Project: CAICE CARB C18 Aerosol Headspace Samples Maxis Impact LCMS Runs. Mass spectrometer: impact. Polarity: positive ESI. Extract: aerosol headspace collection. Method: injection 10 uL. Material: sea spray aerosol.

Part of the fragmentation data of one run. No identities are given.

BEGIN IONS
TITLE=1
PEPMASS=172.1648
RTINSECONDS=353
84.0202 4
95.0825 4
109.1016 3
111.0586 3
115.9589 4
117.0730 3
119.0595 7
129.0167 4
129.0506 3
129.0709 3
130.1304 3
131.0605 32
132.0687 100
133.0766 5
145.0762 13
146.0860 4
148.1962 4
156.0625 6
156.0914 4
157.0726 5
158.0879 6
159.0870 4
END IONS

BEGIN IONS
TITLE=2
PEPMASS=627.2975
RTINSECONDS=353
221.0152 16
239.0260 23
257.0308 10
271.1380 19
277.0745 36
289.1486 29
290.1509 12
295.0852 40
303.1284 12
307.1632 31
308.1564 13
313.0973 18
325.1762 12
333.1392 69
334.1491 10
340.1509 11
351.1477 100
352.1556 43
369.1589 65
370.1635 18
565.3295 9
625.0338 10
END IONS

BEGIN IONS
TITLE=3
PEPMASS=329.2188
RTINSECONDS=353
77.0805 66
98.9707 67
101.1149 64
107.0878 66
149.1030 81
157.0194 68
179.1035 64
185.0874 59
187.0864 58
203.0307 86
227.1070 62
233.1037 65
234.0702 59
259.0687 100
259.2245 70
263.0597 67
295.0753 92
297.1284 59
298.1111 92
304.1553 68
310.1076 89
311.2081 61
END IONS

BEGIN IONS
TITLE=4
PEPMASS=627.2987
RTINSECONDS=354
221.0095 28
239.0247 31
257.0355 16
271.1345 23
277.0720 35
289.1499 57
291.1278 15
295.0836 35
303.1239 28
307.1548 48
308.1552 15
313.0987 31
325.1672 31
333.1389 53
334.1425 16
351.1510 90
352.1448 43
369.1588 100
370.1618 15
373.1580 16
624.0291 48
625.0209 16
END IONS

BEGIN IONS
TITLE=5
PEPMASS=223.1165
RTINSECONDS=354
92.0470 40
94.8789 25
105.0688 100
121.0635 44
129.0795 27
131.0616 39
133.1003 48
134.0742 32
142.0257 25
144.0686 41
146.0711 43
149.0250 49
149.0520 27
161.0963 83
162.1018 35
178.0910 47
183.0839 26
184.0959 26
207.0901 64
208.1036 60
209.1052 44
221.1034 81
END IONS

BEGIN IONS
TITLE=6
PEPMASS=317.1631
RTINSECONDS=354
132.0727 21
145.1042 16
147.0727 16
147.0896 20
151.0422 21
152.9717 17
154.1644 18
160.1221 18
161.0772 16
165.0794 18
170.9978 16
183.1016 18
200.1171 22
203.1018 52
205.0532 18
213.0586 17
221.1678 15
261.1478 100
263.1481 20
289.1210 24
299.2151 23
299.2282 26
END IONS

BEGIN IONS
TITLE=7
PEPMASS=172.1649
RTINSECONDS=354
71.9500 5
89.9321 5
92.0491 4
118.0714 5
119.0576 24
123.9645 5
129.0393 5
131.0121 5
131.0610 19
131.9356 5
132.0676 100
142.9539 5
143.0585 5
144.1237 6
145.0203 5
145.0771 22
145.1161 7
146.0854 5
153.0209 4
157.0769 5
158.0879 8
169.0272 5
END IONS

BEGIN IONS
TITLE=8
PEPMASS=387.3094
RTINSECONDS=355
109.0995 13
115.0865 36
119.0601 20
133.0775 22
133.1053 15
159.0695 24
176.9808 15
187.1220 14
190.9937 14
193.1270 14
212.0486 12
215.1351 15
219.2202 12
234.0520 13
239.0707 13
277.0865 20
277.1828 19
285.1255 13
329.0807 17
340.9803 13
367.2378 13
385.1175 100
END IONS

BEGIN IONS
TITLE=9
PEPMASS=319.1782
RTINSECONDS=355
82.9083 16
123.0789 36
133.0824 17
148.0945 14
149.1345 15
157.0767 18
157.1067 15
163.0188 15
173.0635 16
178.0617 17
185.1160 20
189.0200 15
192.0780 15
203.1046 66
216.0664 14
233.1097 16
247.1023 17
261.1458 100
262.1491 25
289.0330 17
317.1757 30
317.2281 48
END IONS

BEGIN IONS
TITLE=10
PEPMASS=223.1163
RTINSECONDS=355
103.0545 61
106.0899 42
120.0540 42
126.0456 49
131.0578 46
132.0864 46
132.9838 46
139.0599 43
143.0592 100
144.0663 50
149.0216 80
149.1078 45
150.0256 42
150.0442 52
179.1008 43
196.1368 43
205.0811 44
207.0894 64
208.1051 49
219.0942 72
220.1034 70
221.1094 97
END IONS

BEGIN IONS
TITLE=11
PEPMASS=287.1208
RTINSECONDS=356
92.0541 13
119.0631 13
129.0664 16
145.0762 14
149.9629 21
158.0837 14
159.0418 13
169.0827 24
180.9311 13
183.9312 13
184.0974 22
185.1023 17
197.1063 30
206.0824 15
209.1204 15
211.1243 43
212.1250 13
269.1612 25
271.0964 43
272.1066 100
273.1096 16
285.1138 15
END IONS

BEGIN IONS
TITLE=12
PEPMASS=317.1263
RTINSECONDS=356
116.9848 28
119.0588 32
144.0615 23
149.0568 22
153.0110 21
161.0064 20
170.0524 20
172.1020 20
174.0091 20
179.0714 20
188.9325 21
189.0829 20
193.0548 23
203.1034 100
205.0560 21
206.0196 21
237.0887 25
252.9238 21
253.0977 21
261.1412 29
263.2258 23
297.2091 21
END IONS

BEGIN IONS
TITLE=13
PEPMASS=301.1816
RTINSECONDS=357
92.9441 13
113.0542 11
133.0761 21
145.0773 41
146.0796 13
151.1521 12
159.0958 12
171.0926 27
185.1095 100
186.1111 18
187.0867 33
201.0926 12
209.1074 13
211.1257 36
225.0945 17
225.1440 13
230.1105 13
241.1373 16
249.1335 17
265.1653 21
299.1132 40
299.1860 15
END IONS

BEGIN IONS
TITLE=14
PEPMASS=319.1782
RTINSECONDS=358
98.1021 25
113.0542 22
139.1138 26
174.1341 22
179.0668 42
203.1051 33
207.0656 27
221.1131 48
232.0149 24
235.1697 23
247.1027 47
249.0346 28
259.1329 28
261.1477 91
263.1635 39
274.8960 24
285.0910 24
301.1342 23
317.1002 30
317.1424 46
317.1698 100
317.2162 59
END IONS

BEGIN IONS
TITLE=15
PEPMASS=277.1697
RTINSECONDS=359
92.0872 21
121.0291 32
121.1072 18
132.0666 18
132.9126 19
145.0745 31
146.0627 18
149.0237 100
155.9759 18
159.1166 28
162.0705 18
163.1140 41
177.0150 18
185.0548 37
186.1103 17
191.9770 22
197.0862 35
197.1113 22
215.0964 46
219.0935 17
226.0502 18
251.1239 34
END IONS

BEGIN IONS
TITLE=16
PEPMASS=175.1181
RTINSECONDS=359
98.9717 5
119.0601 9
131.0607 28
132.0686 100
133.0717 12
145.0763 20
146.0798 6
155.1858 3
159.0967 4
END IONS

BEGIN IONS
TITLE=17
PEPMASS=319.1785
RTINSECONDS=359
95.0786 18
119.0566 22
133.0803 27
145.0705 19
145.1136 18
147.0905 19
172.0981 26
173.1021 19
197.1099 27
203.1063 32
208.9470 19
218.0909 22
233.0945 19
245.0786 26
259.1301 28
261.1483 58
262.1461 20
263.1586 54
276.1173 26
317.1353 100
317.1700 28
317.2235 44
END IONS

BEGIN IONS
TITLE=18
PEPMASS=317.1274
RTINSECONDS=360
61.0431 36
133.0775 100
139.0505 35
144.0829 39
149.0203 41
161.0203 39
161.0745 38
161.1212 40
164.0766 40
183.0879 47
189.0213 56
191.1007 36
192.0448 36
197.0862 80
233.1057 56
239.1445 39
245.0834 51
251.1184 51
261.0811 100
261.1518 79
273.1404 48
299.2151 89
END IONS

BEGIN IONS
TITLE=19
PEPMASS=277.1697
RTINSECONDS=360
98.9723 10
107.0959 6
131.0689 7
132.9575 9
146.0229 6
146.0878 7
149.0226 100
149.0573 12
150.0249 8
151.0293 9
159.0442 7
159.1245 6
162.1287 7
163.1126 14
187.1245 6
197.0838 9
198.0966 6
203.0589 7
215.0926 11
223.1059 6
233.1089 8
260.9014 6
END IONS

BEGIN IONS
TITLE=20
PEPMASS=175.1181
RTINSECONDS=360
119.0604 5
131.0594 32
132.0680 100
133.0741 8
139.0012 3
145.0753 14
146.0801 7
159.0945 6
END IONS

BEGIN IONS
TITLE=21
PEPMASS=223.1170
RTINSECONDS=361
181.0779 4
194.0847 9
195.0928 100
196.0963 15
207.0919 10
208.0994 10
END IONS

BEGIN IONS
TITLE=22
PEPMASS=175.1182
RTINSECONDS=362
119.0612 12
120.0634 4
131.0598 26
132.0685 100
133.0722 18
145.0768 13
146.0858 6
147.0532 4
147.0941 3
158.0877 6
160.0985 4
163.0339 3
END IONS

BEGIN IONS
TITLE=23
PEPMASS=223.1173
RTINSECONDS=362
194.0847 8
195.0933 100
196.0957 11
207.0932 10
208.1003 15
END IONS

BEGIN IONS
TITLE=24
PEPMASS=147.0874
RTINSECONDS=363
92.0480 3
104.0494 3
119.0595 11
131.0600 41
132.0686 100
133.0717 9
END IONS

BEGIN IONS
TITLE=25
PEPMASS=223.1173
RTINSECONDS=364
181.0773 4
182.0823 4
193.0748 6
194.0848 13
195.0934 100
196.0958 18
207.0932 12
208.0997 12
END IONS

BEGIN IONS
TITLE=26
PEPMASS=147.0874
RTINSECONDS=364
104.0481 5
119.0599 10
120.0624 3
131.0599 43
132.0686 100
133.0736 8
END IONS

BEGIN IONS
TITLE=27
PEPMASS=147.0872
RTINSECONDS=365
119.0608 9
131.0612 40
132.0684 100
133.0702 6
END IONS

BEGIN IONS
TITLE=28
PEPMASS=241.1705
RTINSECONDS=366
49.0150 12
81.0196 14
98.9752 100
107.0815 15
111.0816 14
119.0891 14
141.0064 14
153.1314 23
158.0070 14
159.1219 15
161.0669 15
168.0975 13
169.0822 16
170.0238 13
173.0999 16
177.0017 14
177.0282 15
181.1179 14
185.0818 13
188.0942 26
199.0858 14
211.0841 23
END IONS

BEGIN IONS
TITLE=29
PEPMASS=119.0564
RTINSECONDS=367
92.0488 10
93.0514 8
101.9584 11
115.8496 8
119.0595 100
END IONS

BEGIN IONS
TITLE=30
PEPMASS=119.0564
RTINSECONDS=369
55.9666 63
91.0500 52
92.0490 100
93.0514 53
98.9706 63
107.0671 67
END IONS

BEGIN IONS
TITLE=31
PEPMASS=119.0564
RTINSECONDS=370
91.0466 8
92.0491 15
93.0534 9
119.0601 100
END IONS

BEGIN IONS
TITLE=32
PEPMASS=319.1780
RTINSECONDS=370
98.9706 20
110.0904 18
111.0586 20
119.0566 21
128.9534 23
133.0772 39
137.0274 18
147.0991 19
149.0252 18
162.0629 20
187.0859 18
190.0932 19
215.1020 19
223.1029 21
234.9958 21
235.1431 19
249.1052 28
261.1500 100
262.1506 27
282.0637 21
293.2913 22
317.1716 26
END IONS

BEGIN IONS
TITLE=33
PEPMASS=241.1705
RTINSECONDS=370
98.1099 14
98.9742 100
110.0966 15
113.0563 12
116.0553 12
116.9837 23
123.0760 15
128.0652 15
132.0668 12
136.9317 13
156.8923 12
158.0152 13
158.9966 20
164.1174 13
169.0898 15
183.0912 14
185.1062 28
197.1545 14
198.9821 13
203.9298 14
222.0705 15
225.0915 13
END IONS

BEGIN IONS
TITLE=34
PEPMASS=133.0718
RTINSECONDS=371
57.9099 36
92.0515 29
93.0529 67
96.1286 27
104.0454 23
106.0679 37
109.9048 21
110.9015 25
114.8991 24
117.0493 42
118.0520 100
118.0886 33
119.0549 53
131.0586 94
END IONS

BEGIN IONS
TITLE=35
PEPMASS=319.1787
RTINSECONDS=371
123.0782 30
123.1002 14
133.0735 15
137.1459 14
167.9378 16
175.0095 14
186.0788 17
196.1060 18
199.1813 16
205.1243 16
207.9908 14
211.0766 20
216.9500 16
222.0883 18
226.8911 16
243.1528 14
247.0975 18
261.1456 100
273.0133 14
275.1796 14
292.1107 16
317.1783 18
END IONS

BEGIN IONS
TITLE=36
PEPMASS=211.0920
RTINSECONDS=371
50.9554 27
92.0490 40
121.0608 22
127.9796 22
129.0889 24
130.9665 51
135.0464 25
138.9872 28
139.0058 25
139.0558 51
139.0756 24
140.0508 24
140.9611 24
148.0630 24
153.0257 26
166.0653 56
167.0738 68
181.0773 68
182.0822 100
184.0876 32
189.0254 24
196.0930 41
END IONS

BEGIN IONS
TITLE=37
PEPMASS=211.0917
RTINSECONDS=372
92.0494 23
105.0661 16
107.0581 23
120.0544 36
130.9616 12
132.0725 10
133.0203 10
135.9468 10
139.0530 30
140.0488 43
143.0702 11
145.0723 10
155.0706 12
166.0657 100
167.0729 48
168.0729 15
171.0919 10
181.0768 60
182.0857 92
183.0904 13
195.0436 11
196.1043 11
END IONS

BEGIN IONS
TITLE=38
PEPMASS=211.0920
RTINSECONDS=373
92.0474 51
117.8531 26
129.9488 31
133.0800 39
139.0539 49
140.0538 64
140.9579 41
150.9760 25
157.0741 25
165.9541 28
166.0656 83
167.0672 55
168.0754 27
178.0881 31
181.0772 100
182.0833 80
183.1067 25
184.0874 28
194.0765 40
195.0776 29
197.0232 26
199.1110 27
END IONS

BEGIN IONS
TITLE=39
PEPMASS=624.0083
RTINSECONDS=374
393.9700 5
455.9886 5
477.9930 7
540.0044 10
558.0212 4
622.0284 100
END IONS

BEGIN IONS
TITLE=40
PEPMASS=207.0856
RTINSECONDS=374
97.0609 31
114.9475 25
116.0724 26
120.0468 26
121.0222 30
121.0743 27
123.0848 32
129.0451 82
130.0421 28
132.9608 28
139.0130 28
139.1091 34
147.0508 44
147.0991 29
154.9059 30
164.1454 27
165.0485 28
169.0193 27
175.8528 36
180.0820 100
187.0266 31
205.0787 31
END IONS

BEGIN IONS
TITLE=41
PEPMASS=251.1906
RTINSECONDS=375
92.8578 15
113.0658 18
119.0859 15
122.0961 14
141.0891 17
167.9175 16
168.9312 24
169.0244 14
169.1253 16
185.1035 17
189.0199 16
189.9725 16
198.0630 14
204.0604 15
205.9481 17
206.0837 56
207.0936 85
208.1001 28
228.0908 14
235.0880 100
236.0910 20
238.0713 21
END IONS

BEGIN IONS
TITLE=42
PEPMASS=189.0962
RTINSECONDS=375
59.9557 15
68.9191 16
69.9698 15
85.0661 18
97.0648 17
104.9989 16
110.9727 15
119.0569 20
131.0622 22
132.0291 13
132.0707 29
132.9575 25
142.9561 17
148.0823 14
149.0834 19
149.9954 13
159.0342 13
159.0927 100
171.0912 21
173.0869 14
173.1073 14
173.1314 15
END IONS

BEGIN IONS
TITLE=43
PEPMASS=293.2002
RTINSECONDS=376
121.0350 31
121.9777 32
133.1007 32
136.1208 30
149.0238 93
157.0569 60
158.0678 30
160.1673 31
161.1099 31
163.0238 34
170.0524 30
178.9304 37
179.0528 30
185.9314 30
186.0923 30
191.9759 31
195.0271 31
207.1857 32
209.0947 35
245.1632 31
247.1007 100
248.0951 42
END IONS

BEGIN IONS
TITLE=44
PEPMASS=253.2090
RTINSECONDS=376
112.0437 10
113.0566 13
127.0755 41
130.9710 6
132.9566 21
135.1155 9
141.0305 6
141.0909 100
142.0915 12
142.9507 11
150.9673 7
153.0944 9
153.1294 12
157.9052 6
167.1071 12
173.9592 9
193.1156 6
197.1566 18
206.0916 10
207.0899 9
225.0617 7
235.0853 17
END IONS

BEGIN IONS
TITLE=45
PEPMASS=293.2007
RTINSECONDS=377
95.0785 48
107.0847 71
109.0994 55
124.0141 47
135.1177 49
137.1226 52
139.0469 49
149.0261 82
157.0536 100
163.0318 53
165.0357 47
168.9251 77
171.0990 55
173.9524 96
181.0482 54
203.9422 48
209.0886 73
237.1222 49
244.1212 47
247.0972 69
249.1166 52
291.1639 69
END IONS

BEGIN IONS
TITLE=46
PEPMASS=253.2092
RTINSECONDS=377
97.0641 7
107.0865 9
109.1015 8
111.0808 10
113.0593 22
114.9504 7
123.0781 11
125.0952 8
127.0755 25
129.0921 8
132.9590 12
135.1189 13
141.0912 100
142.0961 11
143.0869 8
150.9714 7
153.0906 21
153.1245 13
167.1098 10
170.1264 7
197.1550 18
235.0895 12
END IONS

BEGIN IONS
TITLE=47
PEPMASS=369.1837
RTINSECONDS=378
95.9259 13
98.9748 40
100.9913 12
130.9915 11
134.0798 13
155.9720 14
161.0160 38
170.2132 14
171.0132 12
183.0520 12
185.0658 11
201.0824 11
219.0977 17
224.1437 13
247.9296 12
255.0470 13
266.0939 11
268.2647 100
269.1077 13
269.2600 14
307.0751 14
307.1682 11
END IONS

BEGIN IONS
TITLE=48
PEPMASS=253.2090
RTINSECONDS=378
91.0538 16
107.0828 16
113.0591 28
114.9467 20
125.0428 15
127.0755 52
129.1014 15
132.9592 32
135.1147 23
141.0898 100
145.1005 24
150.9651 19
152.0040 17
153.0925 18
167.1039 22
181.0828 20
197.1514 21
206.9967 16
207.0976 15
211.1054 15
235.0816 16
236.0934 18
END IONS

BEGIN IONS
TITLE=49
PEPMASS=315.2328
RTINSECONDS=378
93.0668 4
97.0824 3
122.1005 3
132.0725 5
133.0764 100
134.0801 8
137.0969 5
141.1217 4
163.1121 3
164.9795 4
179.1432 4
187.0784 3
188.0914 3
213.1095 3
248.1143 3
255.1485 3
256.9613 4
275.1630 3
286.1023 3
299.2437 3
END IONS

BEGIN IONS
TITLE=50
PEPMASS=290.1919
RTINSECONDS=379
91.0538 51
98.9785 28
112.9738 30
125.0984 31
135.1171 100
136.1231 31
141.0207 35
145.1016 33
151.0591 30
155.0400 28
157.0530 49
158.0524 41
163.8321 34
167.1467 44
177.0678 33
182.0051 29
209.0867 31
227.0978 35
231.1099 30
245.1056 44
247.1037 34
248.1058 54
END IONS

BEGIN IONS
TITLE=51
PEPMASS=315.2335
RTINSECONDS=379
121.0971 5
123.0782 4
125.0673 4
133.0768 100
144.0686 4
145.0708 4
146.0869 7
147.0870 6
149.0665 4
163.1101 4
187.0821 4
193.0575 4
200.0747 5
211.0217 4
213.1038 4
215.0211 5
217.1228 4
221.0966 4
229.1703 4
234.1126 4
255.1773 4
272.1039 6
END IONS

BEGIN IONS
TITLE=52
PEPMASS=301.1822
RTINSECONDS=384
145.0764 25
159.0902 22
171.0912 24
175.1466 18
184.1018 18
185.1094 100
187.0848 88
188.0929 25
209.1070 30
210.1129 57
211.1241 49
212.2403 89
217.1198 28
224.1347 18
225.1379 55
226.1397 24
261.9141 19
265.1694 55
266.1776 21
274.1314 19
283.1775 23
299.1075 83
END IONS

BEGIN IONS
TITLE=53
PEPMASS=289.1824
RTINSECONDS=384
45.9955 16
123.0119 13
139.0072 14
144.0686 14
145.0756 100
146.0793 16
163.0876 34
167.0755 18
167.9160 18
169.0760 12
171.1874 12
186.1058 16
199.1362 12
206.0822 13
210.0434 13
211.0970 36
212.1189 14
213.1240 15
227.9455 15
247.1297 48
253.1418 14
265.1363 29
END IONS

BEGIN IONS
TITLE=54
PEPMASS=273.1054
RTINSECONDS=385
98.9752 62
112.9526 25
131.0539 35
132.9583 38
143.0805 25
145.0787 100
155.0600 45
173.1094 42
183.0770 26
186.1186 72
191.9721 40
207.0968 27
213.1384 38
229.1157 29
246.1062 50
247.1059 32
247.1136 33
255.1929 28
257.0993 47
258.0847 27
271.0974 66
271.1785 32
END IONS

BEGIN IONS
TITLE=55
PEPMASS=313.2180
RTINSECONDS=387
123.0406 21
131.0595 27
132.0678 56
133.0688 31
145.0764 54
157.0747 33
158.0840 27
165.0674 28
171.0934 90
185.1117 33
186.1193 26
187.1170 28
196.0892 22
201.1026 22
211.0986 37
213.1362 40
221.0492 22
229.1121 28
229.1708 100
247.1245 28
265.1249 25
271.1803 44
END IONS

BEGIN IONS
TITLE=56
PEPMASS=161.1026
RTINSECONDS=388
74.0107 8
75.8926 7
81.0000 5
92.0452 7
97.1217 6
98.9748 7
99.9823 6
104.0678 5
112.8514 6
117.0408 6
119.0638 4
129.0280 6
131.0075 5
131.0607 36
132.0692 100
133.0771 7
141.0226 5
145.0775 26
146.0870 7
147.1619 5
155.0595 5
159.0883 6
END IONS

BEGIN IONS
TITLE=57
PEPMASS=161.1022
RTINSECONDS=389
77.0211 4
89.9377 4
97.9109 5
100.9350 4
102.0388 4
104.0494 5
104.9908 4
118.1232 4
119.0601 6
121.8634 5
131.0612 41
131.0917 5
132.0676 100
132.0954 7
133.0685 10
134.0833 4
143.0632 8
145.0748 27
146.0831 15
146.9255 4
147.0846 4
148.9815 4
END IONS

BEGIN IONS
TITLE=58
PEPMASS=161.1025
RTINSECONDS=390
49.0652 5
94.9544 4
98.9758 7
99.9480 4
100.9569 4
104.8786 5
119.0614 12
127.1575 5
131.0607 32
132.0681 100
132.9194 5
133.0702 10
143.0606 6
144.0757 5
145.0759 29
146.0851 10
159.0893 5
END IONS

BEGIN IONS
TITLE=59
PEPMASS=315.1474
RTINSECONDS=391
98.9757 87
119.0629 65
132.0678 55
133.0798 61
144.9769 55
158.0949 69
169.0319 65
172.1017 55
182.0264 75
183.0661 59
184.9895 56
191.0674 60
196.0639 100
208.9883 87
209.1191 71
212.8945 61
213.1354 66
227.0615 67
274.1048 59
275.1725 60
295.8471 61
313.1117 65
END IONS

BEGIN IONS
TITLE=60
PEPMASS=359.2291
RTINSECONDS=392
98.9734 32
99.0813 34
112.9885 32
126.0007 46
133.0829 39
141.0223 33
146.0611 34
147.0940 34
161.0541 36
163.9923 38
185.0704 36
187.0264 34
190.0106 32
210.9953 34
236.0238 38
256.9652 61
263.1285 34
292.9990 33
299.9176 33
301.1552 42
320.1816 36
339.0273 100
END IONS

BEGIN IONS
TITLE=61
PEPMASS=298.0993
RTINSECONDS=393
98.9726 66
107.0815 77
123.0781 78
138.9637 69
145.0781 68
146.0854 77
155.0641 70
159.0868 86
163.1114 66
169.9668 85
169.9953 68
179.0687 84
185.1142 65
188.0969 80
195.1020 69
236.0853 66
260.0605 70
271.0972 100
272.1017 74
281.0712 68
287.0652 70
296.1520 72
END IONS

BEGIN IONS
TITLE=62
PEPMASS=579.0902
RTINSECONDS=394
321.0220 16
323.0237 6
339.0320 100
340.0368 20
341.0312 48
342.0329 10
349.0267 50
350.0299 9
351.0198 18
352.0304 6
466.2264 3
END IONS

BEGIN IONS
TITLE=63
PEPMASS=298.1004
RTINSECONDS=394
98.9740 50
99.0420 52
116.9161 48
139.0764 45
145.1018 100
159.0921 44
164.0337 49
181.0516 46
208.9730 55
213.9380 46
217.1231 56
219.0525 65
226.0923 52
226.9573 48
234.9199 45
256.9650 52
259.0980 80
262.1205 47
266.1766 50
270.0906 47
279.1626 48
287.0780 49
END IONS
